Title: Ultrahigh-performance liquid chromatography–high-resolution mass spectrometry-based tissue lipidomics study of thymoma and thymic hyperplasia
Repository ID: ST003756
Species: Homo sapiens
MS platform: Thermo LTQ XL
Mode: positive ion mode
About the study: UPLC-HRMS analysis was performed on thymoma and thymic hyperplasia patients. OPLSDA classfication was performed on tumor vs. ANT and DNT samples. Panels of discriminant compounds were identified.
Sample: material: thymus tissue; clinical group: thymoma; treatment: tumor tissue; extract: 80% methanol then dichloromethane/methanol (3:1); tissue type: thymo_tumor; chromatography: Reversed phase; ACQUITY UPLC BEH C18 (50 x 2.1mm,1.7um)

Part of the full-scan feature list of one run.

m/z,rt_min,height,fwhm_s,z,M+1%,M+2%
850.578,1.62,2.4e4,15,1,51,-
659.480,1.62,2.0e4,6,2,70,-
407.341,1.62,1.4e4,7,1,23,-
437.344,1.62,1.2e4,6,-,-,-
834.548,1.62,1.1e4,18,-,-,-
909.586,1.62,8.9e3,30,-,-,-
355.306,1.64,9.5e4,6,1,13,-
875.581,1.64,4.0e4,19,-,-,-
866.609,1.64,1.8e4,13,-,-,-
429.404,1.64,1.1e4,19,-,-,-
850.542,1.64,9.8e3,24,1,56,61
637.466,1.67,2.0e4,7,2,75,-
730.499,1.67,1.9e4,7,1,55,-
594.411,1.67,1.5e4,9,1,31,-
816.536,1.67,1.2e4,75,1,51,-
381.321,1.67,1.1e4,7,-,-,-
469.446,1.67,1.0e4,6,-,-,-
794.551,1.67,8.6e3,10,1,45,-
424.388,1.69,1.5e4,9,1,22,-
867.611,1.69,9.1e3,12,-,-,-
311.305,1.70,5.1e4,9,1,12,-
470.361,1.70,3.9e4,5,1,18,-
355.331,1.72,8.6e4,7,1,14,-
425.304,1.72,3.5e4,6,1,20,-
565.565,1.72,2.5e4,6,1,25,-
500.465,1.72,2.0e4,7,1,27,-
615.453,1.72,1.9e4,8,2,46,-
450.377,1.72,8.4e3,7,-,-,-
447.324,1.74,9.2e3,7,-,-,-
952.572,1.74,7.9e3,40,1,54,-
576.461,1.75,8.5e4,6,1,25,-
850.613,1.75,1.9e4,28,1,50,-
593.440,1.75,1.2e4,9,2,91,-
184.169,1.75,8.4e3,242,-,-,-
460.319,1.75,7.9e3,10,-,-,-
301.321,1.77,6.4e4,8,1,10,-
817.575,1.77,2.7e4,26,1,16,-
536.369,1.77,2.2e4,9,1,25,-
306.276,1.77,1.4e4,6,-,-,-
706.499,1.77,1.3e4,13,1,43,-
686.436,1.77,1.2e4,8,1,39,-
381.346,1.77,9.5e3,7,-,-,-
332.291,1.79,2.7e4,6,-,-,-
566.560,1.79,2.6e4,7,1,33,-
832.531,1.79,1.9e4,30,-,-,-
365.313,1.80,9.5e4,5,1,14,-
592.575,1.82,5.2e4,7,1,20,7
591.579,1.82,1.1e4,11,-,-,-
798.561,1.82,1.1e4,20,1,52,-
196.812,1.82,1.1e4,22,-,-,-
111.091,1.84,7.1e4,58,1,4,-
832.568,1.84,6.5e4,36,1,41,7
388.388,1.84,4.0e4,7,1,13,-
355.367,1.84,2.4e4,15,1,14,-
571.427,1.84,1.3e4,8,2,52,-
833.534,1.84,9.0e3,38,-,-,-
413.264,1.84,8.6e3,8,-,-,-
414.404,1.87,2.5e4,7,1,24,-
790.540,1.87,8.3e3,25,-,-,-
549.414,1.89,1.1e4,9,2,51,-
620.453,1.89,1.0e4,7,1,42,-
562.384,1.90,1.0e4,8,-,-,-
527.401,1.90,8.8e3,8,2,68,-
796.545,1.90,8.1e3,37,-,-,-
110.059,1.92,1.1e4,10,-,-,-
336.325,1.94,2.9e4,7,1,20,-
385.345,1.94,2.6e4,6,-,-,-
424.486,1.94,1.4e4,7,1,23,-
645.626,1.94,9.8e3,6,-,-,-
376.341,1.96,4.8e4,9,-,-,-
710.643,1.96,4.2e4,7,1,36,-
610.444,1.96,1.1e4,8,1,40,-
860.598,1.97,2.9e4,17,1,50,-
510.353,1.97,1.4e4,8,1,28,-
858.563,1.97,7.7e3,12,-,-,-
381.296,1.99,2.3e4,5,-,-,-
801.673,1.99,1.9e4,7,1,49,14
823.654,1.99,1.2e4,6,1,57,-
335.305,1.99,8.9e3,7,-,-,-
372.292,2.01,8.4e4,7,1,14,-
741.580,2.01,6.1e4,7,1,40,8
742.634,2.01,2.8e4,7,1,37,12
747.589,2.01,2.6e4,7,1,40,-
763.561,2.01,1.4e4,7,1,59,-
505.388,2.01,9.0e3,8,2,47,-
992.741,2.01,8.3e3,9,-,-,-
429.278,2.02,5.6e4,10,1,14,-
770.665,2.02,5.1e4,9,1,40,-
489.335,2.02,2.9e4,10,1,23,-
563.257,2.02,8.0e3,12,-,-,-
858.583,2.04,7.4e4,19,1,42,5
632.453,2.04,1.7e4,8,1,42,-
769.668,2.04,1.1e4,10,-,-,-
479.371,2.06,1.3e4,8,1,28,-
948.715,2.06,7.9e3,7,1,49,-
524.429,2.09,1.0e4,11,1,35,-
196.808,2.09,8.1e3,10,-,-,-
522.449,2.11,2.9e4,8,1,25,-
355.331,2.13,8.8e4,7,1,13,-
177.033,2.14,1.0e5,48,-,-,-
460.268,2.14,2.7e4,50,-,-,-
381.346,2.16,1.3e4,7,-,-,-
115.122,2.18,7.7e4,46,-,-,-
184.073,2.23,3.1e4,67,-,-,-
932.580,2.23,7.8e3,28,-,-,-
814.520,2.28,2.1e4,17,-,-,-
816.636,2.28,8.8e3,9,-,-,-
297.289,2.32,8.3e3,23,-,-,-
476.327,2.34,1.1e4,9,-,-,-
815.523,2.34,1.1e4,19,-,-,-
534.368,2.36,5.0e4,7,1,21,-
504.358,2.36,4.7e4,6,1,18,-
506.337,2.36,1.4e4,9,1,34,-
772.611,2.37,9.0e3,9,1,41,-
840.572,2.39,2.8e4,23,1,45,-
115.122,2.41,8.6e4,15,-,-,-
692.484,2.43,1.7e4,10,1,39,-
167.012,2.45,1.7e4,110,-,-,-
186.043,2.45,1.4e4,97,-,-,-
664.453,2.46,1.6e4,10,1,28,-
728.585,2.48,9.0e3,10,1,26,-
143.154,2.50,1.3e4,37,-,-,-
410.373,2.52,2.4e4,8,1,16,-
670.465,2.52,1.7e4,10,1,43,-
455.430,2.52,1.5e4,9,1,23,-
568.455,2.52,8.6e3,9,1,34,-
684.559,2.59,8.0e3,10,1,44,-
115.122,2.61,9.0e4,12,-,-,-
788.542,2.61,4.1e4,13,1,39,5
355.331,2.61,3.0e4,8,1,15,-
438.502,2.61,1.6e4,9,1,27,-
295.274,2.61,1.6e4,10,-,-,-
460.445,2.61,1.2e4,9,1,26,-
544.455,2.61,9.9e3,22,1,32,-
852.548,2.63,8.7e3,15,1,51,-
584.501,2.64,8.2e3,10,1,45,-
383.337,2.66,3.4e4,9,-,-,-
528.496,2.66,1.5e4,20,1,39,-
312.325,2.68,1.3e4,9,-,-,-
384.934,2.68,8.0e3,43,-,-,-
283.299,2.70,6.0e4,9,1,11,-
241.252,2.70,5.1e4,9,1,10,-
488.393,2.70,2.5e4,9,1,22,-
640.534,2.70,8.7e3,10,1,38,-
516.424,2.72,8.2e4,9,1,18,3
118.086,2.75,8.0e4,71,1,4,-
834.584,2.77,7.1e4,19,1,34,-
429.404,2.77,3.5e4,30,-,-,-
266.284,2.77,2.1e4,11,1,11,-
309.315,2.77,9.7e3,11,-,-,-
383.362,2.84,3.8e4,7,1,18,-
800.579,2.86,9.7e4,11,1,35,7
111.091,2.88,8.4e4,41,-,-,-
475.355,2.88,1.3e4,11,1,27,-
624.539,2.88,9.6e3,8,1,35,-
894.639,2.89,1.2e4,16,-,-,-
623.643,2.89,8.0e3,6,-,-,-
355.368,2.91,1.0e5,8,1,13,-
796.547,2.91,5.3e4,11,1,39,-
312.326,2.91,4.9e4,8,1,13,-
196.808,2.91,8.1e3,41,-,-,-
383.399,2.93,6.1e4,13,1,19,-
514.366,2.93,9.0e3,12,1,33,-
115.122,2.96,8.5e4,6,-,-,-
648.638,2.98,1.6e4,10,1,45,-
822.561,3.00,2.0e4,32,1,53,-
111.091,3.02,8.8e4,26,-,-,-
416.420,3.02,4.9e4,9,1,18,-
560.502,3.05,2.6e4,10,1,34,-
841.640,3.09,1.5e4,13,1,55,-
115.122,3.11,9.4e4,15,-,-,-
195.122,3.11,1.2e4,156,-,-,-
878.645,3.11,1.1e4,24,1,63,-
876.593,3.11,8.3e3,17,-,-,-
130.158,3.16,2.1e4,88,-,-,-
780.550,3.16,8.3e3,12,1,45,-
580.512,3.23,1.2e4,11,1,42,-
860.598,3.25,1.7e4,14,1,48,16
774.525,3.27,8.8e3,15,1,49,-
698.497,3.29,2.2e4,10,1,40,9
468.475,3.29,1.1e4,11,1,28,-
536.502,3.34,2.7e4,33,1,31,-
516.412,3.34,1.4e4,13,1,35,-
776.579,3.36,7.5e4,14,1,37,7
796.546,3.38,2.1e4,17,1,50,-
544.455,3.38,2.1e4,13,1,20,-
493.348,3.38,1.3e4,9,1,19,-
452.517,3.39,1.3e4,10,1,24,-
415.355,3.41,1.2e4,10,1,37,-
434.374,3.43,2.9e4,14,1,26,-
115.122,3.46,8.9e4,11,-,-,-
901.540,3.52,7.9e3,13,1,53,-
383.362,3.54,2.5e4,10,1,17,-
462.393,3.56,2.5e4,9,1,23,-
842.588,3.57,3.7e4,14,1,42,11
536.487,3.63,1.4e4,9,1,23,-
182.165,3.63,9.6e3,81,-,-,-
143.154,3.65,1.3e4,81,-,-,-
159.149,3.65,8.5e3,47,-,-,-
673.525,3.67,1.6e4,11,1,45,-
